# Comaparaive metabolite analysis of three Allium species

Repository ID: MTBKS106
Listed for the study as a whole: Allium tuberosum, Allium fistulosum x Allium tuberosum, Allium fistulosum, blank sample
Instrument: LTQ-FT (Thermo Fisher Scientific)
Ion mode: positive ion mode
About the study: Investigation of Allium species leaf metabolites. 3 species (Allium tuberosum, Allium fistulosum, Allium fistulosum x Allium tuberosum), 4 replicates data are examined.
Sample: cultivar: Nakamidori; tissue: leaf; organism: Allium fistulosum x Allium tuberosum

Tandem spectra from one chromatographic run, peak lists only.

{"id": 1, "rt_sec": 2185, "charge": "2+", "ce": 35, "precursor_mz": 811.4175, "msms": [[666.081, 22], [679.811, 43], [680.501, 45], [722.426, 11], [723.104, 11], [736.299, 88], [737.003, 100], [788.131, 29], [788.979, 8], [793.673, 18], [1065.497, 13], [1164.514, 28], [1165.559, 15], [1221.577, 12]]}

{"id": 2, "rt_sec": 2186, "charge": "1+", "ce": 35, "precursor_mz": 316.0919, "msms": [[151.097, 28], [162.148, 18], [242.185, 39], [247.203, 15], [259.854, 17], [261.025, 35], [269.805, 14], [273.098, 46], [279.320, 24], [288.108, 83], [294.080, 14], [294.829, 14], [297.705, 100], [307.339, 17]]}

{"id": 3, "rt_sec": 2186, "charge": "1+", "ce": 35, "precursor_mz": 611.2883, "msms": [[195.040, 12], [196.160, 7], [366.266, 11], [369.313, 8], [397.246, 42], [398.238, 100], [399.195, 18], [436.112, 7], [437.129, 14], [448.198, 39], [449.242, 98], [450.301, 18], [578.244, 31], [579.291, 9]]}

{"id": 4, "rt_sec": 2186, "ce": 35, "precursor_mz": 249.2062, "msms": [[86.122, 4], [101.112, 12], [114.961, 37], [116.998, 34], [133.051, 7], [159.095, 3], [173.059, 100], [175.133, 24], [205.061, 45], [206.123, 8], [207.948, 10], [221.098, 10], [222.956, 6], [230.889, 10]]}

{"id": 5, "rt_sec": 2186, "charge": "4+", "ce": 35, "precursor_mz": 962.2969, "msms": [[359.946, 11], [572.131, 14], [846.299, 14], [879.346, 43], [917.063, 30], [1003.776, 28], [1037.499, 23], [1085.929, 12], [1091.847, 100], [1096.165, 10], [1118.336, 12], [1124.831, 61], [1162.615, 17], [1209.276, 10]]}

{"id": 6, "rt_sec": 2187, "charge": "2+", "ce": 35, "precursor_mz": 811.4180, "msms": [[665.835, 12], [666.605, 12], [680.096, 78], [681.052, 12], [723.065, 12], [736.414, 100], [737.092, 86], [787.833, 17], [788.597, 16], [793.766, 14], [1065.511, 13], [1164.507, 25], [1165.591, 14], [1221.595, 11]]}

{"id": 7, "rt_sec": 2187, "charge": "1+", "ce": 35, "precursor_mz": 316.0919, "msms": [[222.073, 4], [242.283, 18], [250.311, 11], [255.079, 6], [257.945, 6], [259.134, 12], [261.091, 34], [272.935, 16], [279.154, 11], [288.889, 5], [295.104, 10], [297.106, 17], [298.278, 100], [301.137, 11]]}

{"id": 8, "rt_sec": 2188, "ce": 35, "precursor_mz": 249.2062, "msms": [[86.084, 4], [101.054, 13], [115.064, 38], [117.045, 34], [132.914, 8], [173.047, 100], [175.014, 23], [205.001, 40], [206.050, 7], [208.013, 11], [220.983, 10], [223.044, 7], [223.987, 4], [231.040, 8]]}

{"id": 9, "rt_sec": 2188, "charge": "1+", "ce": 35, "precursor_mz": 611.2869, "msms": [[195.089, 13], [236.068, 5], [366.185, 10], [369.175, 10], [397.268, 46], [398.236, 100], [399.251, 14], [436.275, 8], [437.167, 14], [448.231, 42], [449.207, 100], [450.206, 23], [578.284, 30], [579.249, 9]]}

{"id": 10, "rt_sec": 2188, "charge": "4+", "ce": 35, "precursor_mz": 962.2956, "msms": [[473.031, 16], [572.016, 16], [817.311, 13], [846.277, 21], [879.362, 46], [917.059, 30], [1003.814, 35], [1037.472, 19], [1085.796, 13], [1091.906, 100], [1096.158, 11], [1124.909, 66], [1162.444, 15], [1209.201, 11]]}

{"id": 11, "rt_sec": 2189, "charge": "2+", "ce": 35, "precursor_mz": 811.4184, "msms": [[665.776, 7], [666.473, 7], [679.777, 26], [680.531, 31], [722.554, 13], [727.783, 5], [736.601, 100], [737.517, 20], [788.066, 15], [793.102, 6], [1065.502, 7], [1164.596, 15], [1165.562, 11], [1221.570, 6]]}

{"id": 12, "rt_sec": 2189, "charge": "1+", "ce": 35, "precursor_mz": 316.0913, "msms": [[113.969, 2], [134.122, 3], [207.888, 2], [213.146, 2], [214.104, 2], [249.989, 3], [260.915, 4], [262.278, 6], [263.297, 9], [273.077, 9], [280.295, 29], [288.125, 6], [298.189, 100], [301.303, 2]]}

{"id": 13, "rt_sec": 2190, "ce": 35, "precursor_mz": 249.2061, "msms": [[101.059, 12], [114.971, 38], [117.087, 33], [133.090, 3], [159.105, 2], [173.063, 100], [175.060, 18], [204.995, 33], [206.056, 8], [207.947, 6], [221.034, 8], [222.055, 1], [223.050, 5], [231.170, 8]]}

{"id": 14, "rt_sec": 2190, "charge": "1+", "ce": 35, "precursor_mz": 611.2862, "msms": [[195.137, 13], [366.238, 13], [368.239, 6], [369.224, 10], [397.272, 42], [398.280, 98], [399.224, 17], [436.176, 6], [437.158, 10], [448.199, 42], [449.218, 100], [450.210, 19], [578.219, 34], [579.275, 7]]}

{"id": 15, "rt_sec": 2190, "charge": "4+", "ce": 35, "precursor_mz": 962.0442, "msms": [[473.124, 12], [572.118, 15], [836.167, 9], [846.255, 31], [879.252, 37], [916.933, 25], [1003.734, 31], [1037.463, 27], [1085.771, 9], [1091.817, 100], [1118.269, 11], [1124.701, 71], [1162.487, 16], [1209.174, 10]]}

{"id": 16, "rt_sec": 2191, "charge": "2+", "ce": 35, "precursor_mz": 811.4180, "msms": [[666.043, 12], [680.102, 50], [681.002, 9], [722.291, 6], [723.058, 6], [736.576, 100], [737.503, 19], [788.096, 19], [793.253, 7], [1065.502, 7], [1164.541, 15], [1165.567, 11], [1221.525, 6], [1222.632, 5]]}

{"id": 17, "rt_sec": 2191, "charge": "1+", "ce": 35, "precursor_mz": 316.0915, "msms": [[184.977, 3], [205.890, 3], [250.283, 9], [256.275, 4], [261.017, 16], [263.321, 6], [271.853, 6], [273.090, 7], [277.084, 2], [278.139, 4], [280.298, 43], [288.323, 9], [298.289, 100], [308.005, 4]]}

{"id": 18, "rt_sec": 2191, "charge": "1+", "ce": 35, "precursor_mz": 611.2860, "msms": [[195.064, 13], [196.107, 6], [365.371, 6], [366.254, 9], [369.221, 10], [397.276, 44], [398.254, 100], [399.230, 13], [437.203, 11], [448.259, 37], [449.239, 93], [450.329, 17], [578.269, 32], [579.372, 6]]}

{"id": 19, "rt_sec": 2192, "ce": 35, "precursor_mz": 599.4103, "msms": [[203.182, 14], [209.077, 9], [221.153, 100], [247.259, 10], [299.361, 16], [365.379, 9], [373.182, 8], [391.369, 31], [419.282, 14], [427.289, 24], [441.216, 8], [507.465, 24], [543.407, 9], [581.307, 31]]}

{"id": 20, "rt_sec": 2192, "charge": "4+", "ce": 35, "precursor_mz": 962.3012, "msms": [[359.966, 10], [473.137, 15], [572.260, 13], [846.261, 21], [879.383, 64], [917.165, 38], [1003.735, 21], [1037.704, 16], [1091.820, 100], [1096.175, 15], [1118.312, 9], [1124.842, 75], [1162.717, 11], [1209.296, 17]]}

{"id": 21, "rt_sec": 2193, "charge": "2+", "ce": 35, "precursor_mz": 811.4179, "msms": [[666.083, 14], [679.814, 26], [680.517, 29], [722.623, 12], [736.566, 100], [737.561, 18], [788.153, 16], [793.281, 7], [794.077, 5], [801.802, 7], [1065.446, 8], [1164.510, 15], [1165.531, 10], [1221.553, 6]]}

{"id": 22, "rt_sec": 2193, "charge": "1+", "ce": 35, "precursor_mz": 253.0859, "msms": [[103.055, 3], [129.132, 18], [145.134, 2], [151.094, 100], [152.116, 8], [153.155, 2], [167.150, 3], [167.856, 2], [197.154, 6], [210.058, 2], [211.015, 4], [225.213, 14], [238.145, 22], [239.233, 8]]}

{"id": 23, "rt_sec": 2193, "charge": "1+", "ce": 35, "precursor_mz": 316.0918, "msms": [[212.249, 2], [242.236, 7], [251.039, 2], [252.749, 2], [261.096, 3], [262.322, 4], [263.247, 18], [270.160, 3], [273.165, 5], [274.111, 2], [274.828, 3], [280.172, 46], [298.299, 100], [309.743, 3]]}

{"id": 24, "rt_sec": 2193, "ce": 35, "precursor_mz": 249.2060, "msms": [[100.984, 7], [115.036, 21], [117.073, 14], [173.047, 80], [175.009, 13], [191.089, 3], [205.078, 100], [206.018, 21], [208.219, 13], [221.036, 31], [221.986, 5], [223.051, 13], [231.175, 13], [238.928, 5]]}

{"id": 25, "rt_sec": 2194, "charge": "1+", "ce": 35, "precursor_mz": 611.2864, "msms": [[195.076, 11], [366.212, 13], [368.232, 6], [369.200, 9], [397.257, 37], [398.256, 96], [399.346, 17], [436.227, 8], [437.160, 13], [448.227, 44], [449.197, 100], [450.229, 22], [578.268, 31], [579.279, 7]]}

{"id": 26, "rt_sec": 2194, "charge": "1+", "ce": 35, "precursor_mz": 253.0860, "msms": [[77.106, 1], [102.971, 2], [129.025, 10], [151.040, 100], [152.013, 5], [165.000, 2], [185.205, 2], [186.183, 1], [197.094, 4], [209.856, 2], [225.059, 9], [238.156, 15], [239.101, 4]]}

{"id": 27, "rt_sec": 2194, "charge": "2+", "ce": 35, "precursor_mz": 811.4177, "msms": [[665.757, 7], [666.505, 7], [679.904, 30], [680.516, 22], [722.345, 6], [723.251, 7], [736.619, 100], [737.491, 12], [788.133, 18], [793.270, 8], [1065.469, 6], [1164.567, 15], [1165.513, 9], [1221.623, 8]]}

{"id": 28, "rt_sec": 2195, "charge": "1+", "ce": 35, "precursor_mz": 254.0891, "msms": [[128.991, 7], [130.174, 11], [148.161, 3], [151.080, 100], [152.100, 65], [167.095, 4], [178.911, 6], [197.167, 8], [198.047, 12], [208.158, 3], [226.115, 15], [238.164, 7], [239.136, 17], [240.127, 4]]}

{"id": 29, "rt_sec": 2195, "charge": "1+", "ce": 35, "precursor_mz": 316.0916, "msms": [[212.269, 1], [263.244, 16], [280.291, 42], [298.113, 100]]}

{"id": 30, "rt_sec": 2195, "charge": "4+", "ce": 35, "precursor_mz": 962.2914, "msms": [[472.964, 14], [572.088, 15], [846.386, 38], [879.325, 58], [917.020, 34], [1003.776, 29], [1037.335, 18], [1085.971, 18], [1091.969, 98], [1118.405, 17], [1119.197, 12], [1124.889, 100], [1162.548, 19], [1209.218, 12]]}

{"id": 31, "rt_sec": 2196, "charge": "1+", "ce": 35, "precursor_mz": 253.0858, "msms": [[119.099, 2], [129.023, 7], [133.085, 1], [151.102, 100], [151.987, 3], [154.033, 2], [167.209, 3], [179.014, 3], [197.207, 7], [211.203, 3], [225.260, 8], [235.167, 2], [238.188, 22], [238.863, 4]]}

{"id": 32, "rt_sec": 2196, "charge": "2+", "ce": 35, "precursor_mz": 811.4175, "msms": [[665.764, 6], [666.562, 7], [680.079, 51], [681.011, 10], [722.673, 13], [736.585, 100], [737.507, 22], [788.120, 17], [793.131, 7], [801.751, 7], [1065.486, 7], [1164.586, 16], [1165.540, 11], [1221.540, 7]]}

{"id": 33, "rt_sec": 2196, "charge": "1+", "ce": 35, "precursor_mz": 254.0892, "msms": [[77.950, 2], [104.039, 4], [106.075, 4], [128.986, 13], [130.064, 5], [151.035, 100], [152.177, 96], [184.140, 3], [198.131, 12], [207.972, 2], [226.093, 25], [237.295, 2], [238.125, 6], [239.072, 31]]}

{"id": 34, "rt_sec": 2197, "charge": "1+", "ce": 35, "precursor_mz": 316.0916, "msms": [[263.245, 19], [280.319, 41], [298.164, 100]]}

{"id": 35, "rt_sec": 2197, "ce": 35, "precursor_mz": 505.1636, "msms": [[253.185, 100], [303.322, 6], [406.091, 6], [431.195, 10], [442.087, 11], [447.038, 5], [457.442, 5], [458.990, 13], [473.040, 62], [473.918, 8], [487.111, 45], [489.001, 44], [489.984, 8], [491.091, 12]]}

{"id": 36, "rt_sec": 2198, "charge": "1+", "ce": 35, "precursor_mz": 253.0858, "msms": [[117.949, 2], [129.002, 9], [151.154, 100], [179.102, 9], [183.172, 4], [185.215, 1], [197.190, 3], [207.188, 3], [225.255, 6], [238.069, 12], [239.012, 4]]}

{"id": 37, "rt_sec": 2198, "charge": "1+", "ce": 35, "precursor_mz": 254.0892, "msms": [[129.148, 7], [130.080, 7], [151.033, 99], [152.075, 100], [153.178, 22], [178.168, 3], [180.224, 7], [184.864, 5], [185.921, 9], [198.045, 12], [225.274, 4], [226.193, 40], [238.183, 7], [239.134, 22]]}

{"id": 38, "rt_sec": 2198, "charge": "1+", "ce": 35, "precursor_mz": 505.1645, "msms": [[253.078, 100], [281.107, 2], [303.107, 4], [350.876, 2], [406.340, 4], [412.988, 2], [473.120, 11], [474.488, 2], [485.004, 2], [486.135, 4], [487.149, 9], [489.041, 10], [490.138, 3], [491.223, 3]]}

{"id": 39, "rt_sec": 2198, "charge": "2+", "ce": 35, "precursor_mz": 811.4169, "msms": [[666.048, 22], [679.808, 45], [680.514, 50], [722.636, 19], [736.331, 89], [737.130, 100], [788.094, 28], [793.165, 11], [801.643, 11], [1065.519, 11], [1066.508, 7], [1164.504, 28], [1165.580, 15], [1221.595, 12]]}

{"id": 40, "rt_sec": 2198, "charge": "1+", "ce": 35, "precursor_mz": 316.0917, "msms": [[263.260, 18], [275.018, 1], [280.309, 44], [298.136, 100]]}

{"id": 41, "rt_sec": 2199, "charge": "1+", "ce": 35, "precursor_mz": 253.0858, "msms": [[129.082, 6], [151.009, 100], [151.965, 8], [165.070, 2], [167.103, 7], [182.054, 1], [183.223, 1], [185.200, 2], [225.114, 2], [238.113, 16], [239.078, 3]]}

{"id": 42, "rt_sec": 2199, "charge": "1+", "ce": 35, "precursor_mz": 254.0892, "msms": [[129.095, 15], [130.117, 16], [151.077, 82], [152.066, 100], [152.991, 4], [156.910, 5], [170.181, 9], [180.165, 7], [186.232, 7], [198.005, 22], [226.051, 22], [236.107, 5], [239.184, 19], [240.239, 8]]}

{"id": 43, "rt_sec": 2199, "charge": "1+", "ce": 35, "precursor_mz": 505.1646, "msms": [[253.117, 100], [283.323, 2], [303.231, 2], [403.058, 1], [406.364, 3], [413.309, 1], [417.005, 1], [464.105, 2], [473.135, 6], [486.241, 4], [487.184, 4], [489.054, 5], [489.740, 1], [490.792, 1]]}

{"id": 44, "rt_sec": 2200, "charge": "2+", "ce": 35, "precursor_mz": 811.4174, "msms": [[666.094, 13], [680.101, 45], [681.059, 10], [722.398, 6], [723.094, 7], [736.609, 100], [737.549, 14], [788.103, 19], [793.166, 6], [1065.502, 8], [1164.503, 17], [1165.534, 11], [1221.609, 7], [1222.605, 5]]}

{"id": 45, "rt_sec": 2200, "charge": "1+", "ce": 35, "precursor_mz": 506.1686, "msms": [[253.096, 100], [254.097, 94], [303.140, 4], [350.111, 4], [368.402, 3], [386.174, 5], [402.028, 4], [457.278, 3], [463.125, 4], [468.258, 5], [474.247, 11], [488.182, 12], [490.019, 16], [490.983, 9]]}

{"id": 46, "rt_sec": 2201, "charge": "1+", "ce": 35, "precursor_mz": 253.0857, "msms": [[129.042, 17], [129.828, 1], [151.009, 100], [151.998, 2], [157.189, 1], [166.972, 2], [180.042, 1], [185.057, 3], [197.160, 6], [198.237, 8], [210.809, 2], [225.137, 14], [238.146, 18], [239.254, 5]]}

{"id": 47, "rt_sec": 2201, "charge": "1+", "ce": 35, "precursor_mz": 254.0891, "msms": [[104.058, 5], [130.107, 9], [151.043, 100], [152.128, 59], [170.214, 7], [180.118, 5], [182.212, 6], [186.185, 3], [198.151, 4], [198.920, 3], [212.025, 3], [226.081, 14], [238.028, 4], [239.117, 26]]}

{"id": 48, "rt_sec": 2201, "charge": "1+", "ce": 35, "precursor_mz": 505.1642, "msms": [[253.214, 100], [282.250, 22], [322.990, 23], [364.417, 31], [385.697, 29], [400.941, 20], [442.029, 38], [459.079, 19], [462.195, 31], [472.966, 100], [487.155, 49], [488.976, 50], [489.829, 20], [497.528, 39]]}

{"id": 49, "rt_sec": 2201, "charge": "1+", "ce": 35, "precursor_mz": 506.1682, "msms": [[253.076, 100], [254.117, 88], [254.722, 1], [473.068, 2], [474.106, 2], [487.441, 1], [488.313, 2], [489.315, 1], [489.970, 1]]}

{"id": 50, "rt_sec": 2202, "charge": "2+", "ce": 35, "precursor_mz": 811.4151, "msms": [[665.784, 7], [666.523, 7], [680.094, 48], [681.004, 12], [722.416, 7], [723.092, 8], [736.607, 100], [737.490, 23], [788.155, 19], [793.205, 6], [1065.494, 7], [1164.576, 14], [1165.513, 11], [1221.638, 7]]}

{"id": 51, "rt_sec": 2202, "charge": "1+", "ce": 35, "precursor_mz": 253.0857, "msms": [[103.120, 3], [129.171, 16], [151.062, 100], [152.054, 6], [167.169, 3], [169.066, 1], [170.024, 4], [171.005, 2], [178.983, 2], [185.224, 3], [197.054, 4], [225.038, 8], [238.205, 16], [239.214, 9]]}

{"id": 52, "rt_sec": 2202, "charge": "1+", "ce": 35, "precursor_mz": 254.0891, "msms": [[130.004, 8], [151.121, 100], [152.118, 63], [153.091, 12], [166.004, 3], [168.073, 7], [171.946, 5], [180.091, 3], [183.111, 3], [184.210, 7], [197.908, 6], [225.184, 3], [226.133, 25], [239.176, 39]]}

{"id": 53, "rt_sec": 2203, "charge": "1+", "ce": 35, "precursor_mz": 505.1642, "msms": [[253.045, 100], [348.238, 2], [352.054, 1], [379.051, 1], [406.818, 4], [419.363, 1], [443.423, 2], [447.212, 2], [449.233, 1], [463.899, 1], [473.253, 3], [487.033, 6], [488.861, 3], [491.081, 4]]}

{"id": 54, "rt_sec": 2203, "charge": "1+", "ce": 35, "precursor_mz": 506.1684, "msms": [[253.135, 100], [254.102, 87], [386.211, 1], [461.383, 1], [473.135, 1], [474.152, 3], [487.301, 3], [488.275, 4], [490.236, 2], [491.151, 1]]}

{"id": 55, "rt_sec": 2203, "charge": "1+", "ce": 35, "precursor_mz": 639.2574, "msms": [[253.067, 100], [387.071, 1], [620.430, 2], [621.352, 1]]}

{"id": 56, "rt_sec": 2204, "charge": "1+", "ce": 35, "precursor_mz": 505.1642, "msms": [[281.301, 67], [282.983, 44], [338.976, 65], [366.222, 70], [398.857, 37], [415.325, 47], [461.189, 63], [463.946, 68], [469.197, 44], [473.008, 100], [486.746, 98], [487.380, 49], [488.993, 78], [489.834, 40]]}

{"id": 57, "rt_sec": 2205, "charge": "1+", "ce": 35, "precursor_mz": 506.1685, "msms": [[253.085, 100], [254.151, 97], [474.282, 2], [487.352, 1], [488.322, 2], [489.068, 1], [489.993, 2]]}

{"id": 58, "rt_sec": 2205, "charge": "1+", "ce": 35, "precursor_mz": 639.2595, "msms": [[253.078, 100], [387.079, 1], [611.121, 1], [620.440, 2], [621.334, 1]]}

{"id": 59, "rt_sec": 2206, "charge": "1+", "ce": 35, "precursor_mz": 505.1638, "msms": [[253.168, 100], [303.306, 15], [417.273, 16], [442.445, 17], [444.527, 21], [448.764, 12], [451.730, 12], [473.111, 16], [486.119, 34], [487.275, 25], [488.589, 12], [489.257, 28], [490.187, 11], [495.138, 15]]}

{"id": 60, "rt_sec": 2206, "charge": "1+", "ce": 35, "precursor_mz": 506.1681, "msms": [[253.129, 100], [254.229, 78], [270.199, 9], [363.316, 7], [407.012, 7], [451.685, 10], [462.160, 15], [462.816, 8], [469.977, 13], [473.165, 25], [474.215, 14], [476.018, 8], [488.366, 19], [490.789, 30]]}
